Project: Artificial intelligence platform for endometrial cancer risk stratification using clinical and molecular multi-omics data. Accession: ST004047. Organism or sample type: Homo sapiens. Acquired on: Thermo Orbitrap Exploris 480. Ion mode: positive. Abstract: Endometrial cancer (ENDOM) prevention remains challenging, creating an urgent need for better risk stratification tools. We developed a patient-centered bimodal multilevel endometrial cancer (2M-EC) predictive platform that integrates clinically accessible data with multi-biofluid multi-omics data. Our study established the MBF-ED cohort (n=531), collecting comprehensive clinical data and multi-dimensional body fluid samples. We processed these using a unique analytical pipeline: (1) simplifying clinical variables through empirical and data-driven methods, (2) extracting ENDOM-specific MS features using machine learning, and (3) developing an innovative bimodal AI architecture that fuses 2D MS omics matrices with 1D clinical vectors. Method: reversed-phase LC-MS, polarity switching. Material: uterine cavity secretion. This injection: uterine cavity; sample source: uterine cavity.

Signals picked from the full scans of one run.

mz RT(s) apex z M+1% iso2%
804.553 602 2.9e6 1 40 -
565.566 602 2.7e6 1 36 -
116.143 602 2.7e6 - - -
694.582 602 1.6e6 1 52 -
778.538 602 1.4e6 1 73 -
871.116 602 5.9e5 - - -
845.656 602 6.1e5 - - -
521.381 603 8.0e6 1 30 -
537.355 603 6.5e6 1 34 9
450.430 603 3.6e6 1 34 -
157.170 603 2.4e6 - - -
508.484 603 9.5e5 - - -
752.559 604 3.8e6 1 51 -
960.757 604 5.6e5 - - -
830.569 604 8.0e6 1 57 20
431.352 604 2.3e6 - - -
788.524 604 1.3e6 1 42 -
739.526 605 8.5e5 1 53 -
102.123 606 2.6e6 - - -
916.730 606 9.1e5 1 75 -
338.342 606 2.8e6 1 27 -
102.123 607 1.9e6 - - -
822.637 607 9.6e5 - - -
402.373 608 2.1e6 1 31 -
652.538 608 1.1e6 - - -
854.692 608 9.2e5 - - -
872.704 608 8.8e5 - - -
593.598 608 8.2e5 1 46 -
385.274 608 7.2e5 - - -
89.116 609 3.7e6 - - -
795.609 609 1.4e6 - - -
798.565 609 9.0e5 1 55 -
836.543 610 3.9e6 1 50 -
651.534 610 2.5e6 - - -
796.621 610 2.1e6 - - -
102.133 610 1.6e6 - - -
887.564 610 1.1e6 1 39 -
341.305 610 5.8e5 - - -
828.677 610 1.0e6 - - -
856.584 610 1.0e6 1 64 -
